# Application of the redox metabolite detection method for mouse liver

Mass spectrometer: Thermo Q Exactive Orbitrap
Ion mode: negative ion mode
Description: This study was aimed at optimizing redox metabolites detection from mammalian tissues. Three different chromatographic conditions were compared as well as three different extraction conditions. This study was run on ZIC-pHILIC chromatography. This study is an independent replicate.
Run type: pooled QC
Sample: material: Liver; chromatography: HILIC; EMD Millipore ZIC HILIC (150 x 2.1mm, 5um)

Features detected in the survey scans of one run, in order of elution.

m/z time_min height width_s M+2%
123.986 3.74 9.7e4 10 -
257.951 3.74 9.4e4 9 -
188.984 3.74 8.0e4 9 -
352.981 3.74 7.6e4 9 -
305.978 3.74 5.6e4 6 -
278.983 3.77 7.8e4 15 -
310.977 3.77 6.5e4 4 -
259.963 3.79 9.4e4 7 -
261.519 3.84 8.2e4 21 -
261.511 3.84 5.4e4 22 -
235.977 3.87 9.0e4 7 -
129.019 3.87 8.1e4 6 -
395.941 3.89 8.0e4 12 -
205.160 3.89 8.8e4 7 -
461.983 3.92 8.7e4 7 -
305.979 3.92 7.3e4 7 -
533.940 3.92 6.4e4 7 -
307.004 3.94 8.4e4 3 -
472.942 3.94 5.8e4 8 -
394.758 3.96 7.9e4 7 -
280.236 3.96 7.7e4 54 -
225.186 3.96 7.4e4 4 -
663.119 3.96 6.0e4 3 -
201.021 3.99 7.2e4 6 -
260.970 3.99 4.7e4 6 -
258.004 4.01 8.3e4 5 -
270.252 4.01 5.2e4 4 -
258.093 4.01 5.0e4 3 -
305.212 4.01 4.9e4 52 -
367.358 4.01 4.5e4 10 -
297.244 4.01 3.2e4 30 -
137.941 4.04 8.1e4 83 -
457.942 4.04 5.4e4 2 -
121.041 4.04 3.8e4 57 -
269.213 4.04 3.6e4 4 -
693.128 4.04 2.8e4 9 -
606.055 4.04 2.7e4 3 -
261.989 4.04 2.3e4 6 -
220.147 4.06 5.3e4 16 -
93.019 4.06 5.1e4 9 -
490.412 4.06 3.3e4 4 -
96.009 4.06 2.8e4 17 -
533.941 4.06 2.7e4 3 -
459.327 4.09 6.9e4 127 -
239.202 4.09 5.7e4 71 -
145.124 4.09 4.8e4 130 -
306.967 4.09 3.7e4 5 -
576.917 4.09 3.3e4 9 -
131.036 4.09 3.1e4 9 -
211.134 4.09 3.1e4 14 -
395.023 4.09 2.4e4 8 -
152.035 4.09 2.3e4 11 -
105.989 4.11 6.4e4 75 -
735.176 4.11 3.4e4 11 -
131.071 4.11 2.9e4 72 -
458.936 4.11 2.3e4 6 -
205.160 4.14 9.4e4 713 -
522.911 4.14 8.5e4 17 -
856.890 4.14 7.1e4 12 27
149.097 4.14 4.3e4 151 -
130.931 4.14 4.0e4 35 -
116.935 4.14 3.6e4 54 -
268.236 4.14 3.2e4 5 -
836.906 4.14 3.1e4 9 -
309.280 4.14 2.7e4 35 -
225.150 4.14 2.2e4 7 -
584.977 4.14 2.1e4 12 -
127.040 4.14 1.9e4 11 -
307.264 4.14 1.8e4 23 -
344.971 4.14 1.7e4 9 -
251.202 4.14 1.6e4 12 -
236.174 4.14 1.5e4 5 -
538.885 4.16 1.8e4 9 -
818.560 4.16 3.8e4 30 -
241.145 4.16 3.1e4 27 -
244.986 4.16 3.0e4 18 -
501.925 4.16 2.9e4 12 -
236.105 4.16 2.7e4 9 -
92.025 4.16 2.5e4 30 -
253.145 4.16 2.1e4 6 -
130.087 4.16 2.1e4 27 -
212.075 4.16 2.0e4 15 -
182.010 4.16 2.0e4 14 -
277.217 4.16 1.5e4 6 -
426.937 4.19 7.1e4 30 -
116.929 4.19 5.0e4 44 -
99.009 4.19 4.9e4 84 -
111.045 4.19 3.3e4 47 -
283.256 4.19 2.8e4 27 -
160.062 4.19 2.7e4 32 -
143.035 4.19 2.5e4 33 -
109.041 4.19 2.2e4 44 -
506.948 4.19 2.2e4 12 -
157.051 4.19 2.1e4 29 -
213.150 4.19 1.8e4 11 -
421.227 4.19 1.7e4 14 -
482.348 4.19 1.7e4 6 -
842.560 4.19 1.5e4 6 -
116.960 4.21 5.4e4 256 -
107.934 4.21 3.4e4 18 -
819.564 4.21 2.4e4 6 -
126.020 4.21 2.4e4 6 -
125.097 4.21 2.0e4 9 -
163.077 4.21 2.0e4 11 -
188.093 4.21 1.9e4 11 -
233.191 4.21 1.8e4 14 -
339.928 4.21 1.6e4 8 -
123.020 4.21 1.5e4 8 -
340.204 4.24 7.3e4 100 -
162.960 4.24 5.4e4 17 -
311.296 4.24 3.1e4 3 -
156.943 4.24 2.8e4 8 -
562.905 4.24 2.5e4 20 -
77.970 4.24 2.1e4 6 -
179.056 4.24 1.9e4 9 -
235.134 4.24 1.5e4 14 -
123.045 4.24 1.5e4 6 -
110.976 4.26 2.9e4 12 -
282.911 4.26 1.9e4 7 -
257.925 4.26 1.9e4 12 -
146.966 4.29 5.8e4 9 -
154.015 4.29 2.9e4 11 -
145.087 4.29 2.6e4 20 -
257.996 4.29 2.6e4 3 -
291.160 4.29 2.2e4 6 -
297.280 4.29 1.7e4 21 -
251.166 4.29 1.6e4 6 -
242.176 4.29 1.5e4 9 -
93.019 4.32 3.8e4 12 -
820.575 4.32 3.0e4 33 -
91.040 4.32 3.0e4 21 -
144.976 4.32 2.5e4 6 -
149.061 4.32 2.0e4 21 -
167.038 4.32 1.9e4 8 -
197.958 4.32 1.9e4 21 -
138.942 4.32 1.7e4 11 -
206.163 4.32 1.6e4 8 -
218.104 4.34 9.2e4 21 -
191.108 4.34 2.3e4 24 -
140.035 4.34 1.9e4 26 -
221.155 4.34 1.6e4 9 -
183.968 4.37 2.8e4 21 -
201.113 4.37 2.5e4 17 -
187.061 4.37 2.3e4 33 -
381.375 4.37 2.1e4 27 -
151.051 4.37 1.7e4 9 -
97.030 4.37 1.6e4 9 -
86.025 4.37 1.6e4 9 -
238.128 4.39 2.7e4 15 -
83.014 4.39 2.2e4 11 -
105.936 4.42 4.9e4 226 -
163.113 4.42 3.9e4 86 -
221.182 4.42 3.1e4 14 -
213.143 4.42 2.4e4 20 -
94.977 4.42 2.1e4 9 -
224.028 4.42 2.0e4 5 -
162.960 4.44 5.5e4 6 -
196.011 4.44 4.3e4 149 -
156.943 4.44 3.2e4 11 -
155.072 4.44 2.8e4 29 -
819.563 4.44 1.9e4 8 -
141.056 4.44 1.9e4 15 -
188.093 4.44 1.7e4 17 -
167.058 4.44 1.6e4 9 -
259.921 4.44 1.6e4 17 -
259.955 4.44 1.5e4 15 -
250.145 4.47 5.9e4 100 -
207.012 4.47 3.1e4 143 -
96.985 4.47 3.1e4 53 -
123.009 4.47 2.8e4 26 -
236.096 4.47 2.6e4 7 -
319.003 4.47 2.5e4 18 -
105.056 4.47 2.5e4 20 -
280.207 4.47 1.9e4 9 -
192.103 4.47 1.7e4 18 -
224.083 4.49 4.3e4 9 -
424.968 4.49 3.3e4 18 -
93.018 4.49 2.8e4 9 -
112.040 4.49 2.6e4 44 -
154.015 4.49 2.2e4 6 -
327.191 4.49 1.8e4 20 -
86.025 4.49 1.6e4 12 -
162.960 4.52 5.5e4 6 -
217.020 4.52 3.2e4 15 -
353.201 4.52 3.1e4 41 -
182.989 4.52 2.6e4 81 -
115.004 4.52 2.4e4 30 -
106.996 4.52 2.2e4 18 -
213.016 4.52 2.2e4 11 -
364.999 4.52 2.0e4 12 -
125.900 4.52 1.7e4 9 -
336.899 4.54 2.0e4 14 -
758.971 4.54 6.4e4 12 -
494.890 4.54 5.9e4 3 -
425.989 4.54 5.4e4 15 -
114.936 4.54 5.3e4 71 -
364.989 4.54 4.2e4 18 -
155.993 4.54 3.9e4 18 -
277.009 4.54 3.8e4 18 -
131.036 4.54 3.5e4 12 -
